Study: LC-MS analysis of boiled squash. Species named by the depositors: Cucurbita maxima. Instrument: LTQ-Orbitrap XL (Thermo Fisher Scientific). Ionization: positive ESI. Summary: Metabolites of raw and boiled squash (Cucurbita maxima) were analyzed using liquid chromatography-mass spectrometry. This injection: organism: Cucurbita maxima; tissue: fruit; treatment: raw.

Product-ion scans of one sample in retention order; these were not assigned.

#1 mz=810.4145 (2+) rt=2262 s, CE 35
1222.5981 (6)
1221.5035 (8)
1166.5833 (3)
1165.5645 (14)
1164.4584 (21)
1066.5352 (4)
1065.5145 (7)
994.4555 (4)
793.6096 (6)
792.7953 (4)
788.9832 (5)
788.0612 (16)
737.5067 (12)
736.6004 (100)
727.6300 (5)
723.4962 (3)
722.5707 (14)
681.0018 (10)
680.0403 (52)
666.5347 (8)
665.8566 (9)
308.2338 (3)

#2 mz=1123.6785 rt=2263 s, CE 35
1105.6207 (24)
1095.5687 (4)
1066.6484 (2)
1065.5862 (100)
1061.6858 (2)
1037.6378 (4)
994.5776 (7)
948.5502 (2)
898.5244 (1)
863.4210 (3)

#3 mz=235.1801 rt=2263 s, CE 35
87.0489 (5)
86.0159 (100)

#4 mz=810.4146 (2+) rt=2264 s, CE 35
1222.4944 (7)
1221.5317 (14)
1166.5332 (6)
1165.5228 (17)
1164.4987 (35)
1066.4446 (6)
1065.3372 (12)
994.4263 (8)
793.1788 (13)
789.1823 (4)
788.1401 (26)
737.0773 (79)
736.3190 (100)
727.6177 (9)
723.0338 (14)
722.2888 (10)
680.5111 (42)
679.8630 (56)
666.6080 (9)
665.9618 (15)
456.2459 (4)
308.2335 (4)

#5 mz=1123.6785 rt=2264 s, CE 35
1105.5717 (25)
1095.6497 (3)
1066.5916 (2)
1065.5425 (100)
1061.6581 (2)
1037.6389 (4)
994.5916 (7)
948.6359 (2)
898.4829 (2)
863.4406 (3)

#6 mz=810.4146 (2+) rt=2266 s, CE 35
1222.5316 (9)
1221.5203 (14)
1166.5416 (7)
1165.5410 (18)
1164.4641 (33)
1066.4574 (6)
1065.4395 (12)
994.4022 (6)
794.1575 (5)
793.2125 (11)
788.5341 (24)
787.8358 (12)
737.1116 (82)
736.3090 (100)
728.5405 (6)
727.6916 (8)
723.0002 (15)
722.3683 (10)
680.9888 (14)
680.0395 (87)
666.5456 (12)
665.8569 (15)

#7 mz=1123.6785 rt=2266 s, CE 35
1105.6028 (25)
1095.5720 (4)
1066.6526 (2)
1065.5796 (100)
1061.6484 (2)
1037.6392 (4)
994.5424 (7)
948.5092 (1)
898.5719 (2)
863.4344 (3)

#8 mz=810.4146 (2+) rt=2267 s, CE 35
1222.5513 (12)
1221.5481 (15)
1166.5240 (6)
1165.5125 (23)
1164.5155 (38)
1066.5021 (9)
1065.3827 (14)
994.3481 (7)
793.5671 (12)
792.7917 (8)
788.9407 (6)
788.0602 (28)
737.0367 (93)
736.4357 (100)
735.7906 (14)
728.0716 (8)
723.0011 (17)
722.3851 (17)
680.5414 (47)
679.8801 (61)
679.2460 (5)
666.1260 (28)

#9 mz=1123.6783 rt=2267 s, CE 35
1105.5959 (22)
1095.5717 (4)
1066.6331 (2)
1065.5747 (100)
1061.6677 (2)
1037.5542 (4)
994.4932 (8)
948.5675 (1)
898.6511 (2)
863.5771 (3)

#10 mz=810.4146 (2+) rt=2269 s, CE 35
1222.5267 (9)
1221.4537 (14)
1166.5333 (7)
1165.5160 (18)
1164.5782 (35)
1066.4696 (8)
1065.4196 (16)
994.4459 (10)
793.9135 (5)
793.2286 (13)
788.6082 (16)
787.8713 (16)
736.9580 (100)
736.3306 (99)
727.7220 (7)
723.5388 (4)
722.5916 (23)
680.5176 (50)
679.7238 (56)
666.6000 (15)
665.8428 (15)
308.2195 (5)

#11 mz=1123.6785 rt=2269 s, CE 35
1105.6019 (23)
1095.6469 (3)
1066.5616 (2)
1065.5522 (100)
1061.6827 (1)
1037.6184 (5)
994.5959 (7)
948.5675 (2)
898.4805 (2)
863.4167 (3)

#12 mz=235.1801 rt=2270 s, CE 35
87.1268 (5)
86.0392 (100)

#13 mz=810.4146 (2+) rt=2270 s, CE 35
1222.5924 (9)
1221.5427 (16)
1166.5598 (7)
1165.5853 (21)
1164.4980 (33)
1066.4459 (7)
1065.5461 (15)
994.5159 (9)
794.0635 (5)
793.2656 (14)
789.0035 (4)
788.1348 (28)
737.0468 (91)
736.3497 (100)
728.3558 (5)
727.5993 (6)
723.1691 (13)
722.4606 (14)
680.5798 (46)
679.8343 (63)
666.0917 (28)
308.1557 (5)

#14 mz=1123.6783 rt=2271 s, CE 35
1105.6204 (25)
1095.6145 (4)
1066.5657 (2)
1065.5917 (100)
1061.7051 (2)
1037.6455 (4)
994.6002 (7)
948.5980 (1)
898.5275 (2)
863.5126 (2)

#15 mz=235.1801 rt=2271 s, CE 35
87.0313 (6)
86.0129 (100)

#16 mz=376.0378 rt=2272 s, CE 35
309.0027 (8)
307.9578 (100)

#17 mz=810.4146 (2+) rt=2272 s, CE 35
1222.6234 (3)
1221.5305 (9)
1166.4683 (3)
1165.5109 (10)
1164.6155 (16)
1066.4861 (3)
1065.5042 (6)
995.4590 (2)
994.3981 (3)
793.6916 (9)
792.7685 (3)
788.1450 (13)
736.6899 (100)
727.7204 (4)
723.4521 (2)
722.5641 (13)
680.5289 (23)
679.8321 (33)
666.9293 (3)
666.0875 (12)
456.2734 (2)
308.2698 (2)

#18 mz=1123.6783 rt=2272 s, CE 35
1105.6312 (26)
1095.5427 (3)
1066.6471 (2)
1065.5696 (100)
1061.7246 (2)
1037.6703 (5)
994.5217 (8)
948.6119 (1)
898.6743 (1)
863.5034 (3)

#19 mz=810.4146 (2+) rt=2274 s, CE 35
1222.5446 (6)
1221.5522 (8)
1166.5063 (3)
1165.5454 (11)
1164.5685 (20)
1066.5591 (5)
1065.4543 (8)
995.4568 (2)
994.3687 (5)
793.5676 (8)
792.8434 (4)
788.9870 (4)
788.0463 (19)
737.5249 (17)
736.5767 (100)
728.1314 (5)
722.6212 (17)
680.9844 (11)
680.0141 (52)
666.5485 (9)
665.8477 (10)
308.1735 (3)

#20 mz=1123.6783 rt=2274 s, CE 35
1105.6155 (23)
1095.6157 (3)
1066.6316 (2)
1065.5461 (100)
1061.7214 (1)
1037.6394 (4)
994.5775 (7)
948.5416 (1)
898.5892 (1)
863.4523 (2)

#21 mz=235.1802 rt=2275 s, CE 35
87.0286 (5)
85.9918 (100)

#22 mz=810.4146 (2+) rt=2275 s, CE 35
1222.5068 (9)
1221.4989 (14)
1166.4697 (5)
1165.5140 (17)
1164.5056 (34)
1066.4978 (7)
1065.4156 (16)
995.5005 (4)
994.3508 (10)
794.0871 (6)
793.1987 (13)
788.1389 (32)
737.0930 (93)
736.3282 (100)
727.6386 (6)
723.5200 (5)
722.6261 (24)
680.5089 (52)
679.7989 (50)
666.5830 (11)
665.9344 (20)
308.1996 (4)

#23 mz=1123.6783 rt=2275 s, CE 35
1105.6101 (22)
1095.5603 (3)
1066.6049 (2)
1065.6138 (100)
1061.6807 (1)
1037.5632 (4)
994.6165 (7)
948.6130 (1)
898.6531 (2)
863.5359 (3)

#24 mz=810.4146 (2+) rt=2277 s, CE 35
1222.5021 (8)
1221.6079 (13)
1166.6204 (4)
1165.5465 (17)
1164.5095 (33)
1066.5107 (8)
1065.4556 (13)
994.4039 (8)
794.1243 (7)
793.1915 (11)
788.9427 (6)
788.0666 (25)
737.0450 (73)
736.3376 (100)
728.5519 (4)
727.7095 (8)
723.2391 (14)
722.4487 (15)
680.5923 (44)
679.8574 (53)
666.5618 (15)
665.9319 (14)

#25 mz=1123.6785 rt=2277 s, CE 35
1105.6162 (25)
1095.5895 (4)
1066.6805 (2)
1065.6210 (100)
1061.6530 (2)
1037.6304 (5)
994.5371 (7)
948.6868 (2)
898.6294 (2)
863.6130 (2)

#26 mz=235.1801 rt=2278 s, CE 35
87.0951 (5)
86.0404 (100)

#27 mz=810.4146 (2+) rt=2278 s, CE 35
1222.5471 (9)
1221.5085 (14)
1166.6278 (5)
1165.4642 (19)
1164.4607 (32)
1066.4888 (8)
1065.4613 (15)
994.3659 (8)
793.4570 (14)
788.9832 (4)
788.1263 (28)
737.0575 (78)
736.3568 (100)
727.7056 (8)
723.4230 (5)
722.5926 (25)
680.9893 (15)
680.0444 (87)
671.6248 (4)
666.9559 (5)
666.0709 (25)
308.1965 (4)

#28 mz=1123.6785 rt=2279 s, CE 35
1105.6362 (26)
1095.6165 (4)
1066.6105 (2)
1065.5962 (100)
1061.7424 (1)
1037.5430 (4)
994.5752 (7)
948.6221 (1)
898.5261 (2)
863.6165 (3)

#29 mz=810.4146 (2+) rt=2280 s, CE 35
1223.5470 (3)
1222.5178 (10)
1221.4968 (12)
1166.5610 (6)
1165.4927 (17)
1164.4595 (29)
1066.4915 (7)
1065.3641 (12)
994.3979 (6)
794.0767 (6)
793.2225 (10)
788.9948 (3)
788.0971 (22)
737.0695 (76)
736.3001 (100)
727.6804 (10)
723.5323 (4)
722.6525 (22)
680.5197 (34)
679.8528 (49)
666.1204 (25)
308.1057 (5)

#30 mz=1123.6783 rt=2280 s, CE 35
1105.6594 (26)
1095.6139 (4)
1066.6028 (2)
1065.5973 (100)
1061.7694 (2)
1037.6553 (5)
994.5365 (7)
948.5120 (1)
898.6533 (2)
863.4839 (3)
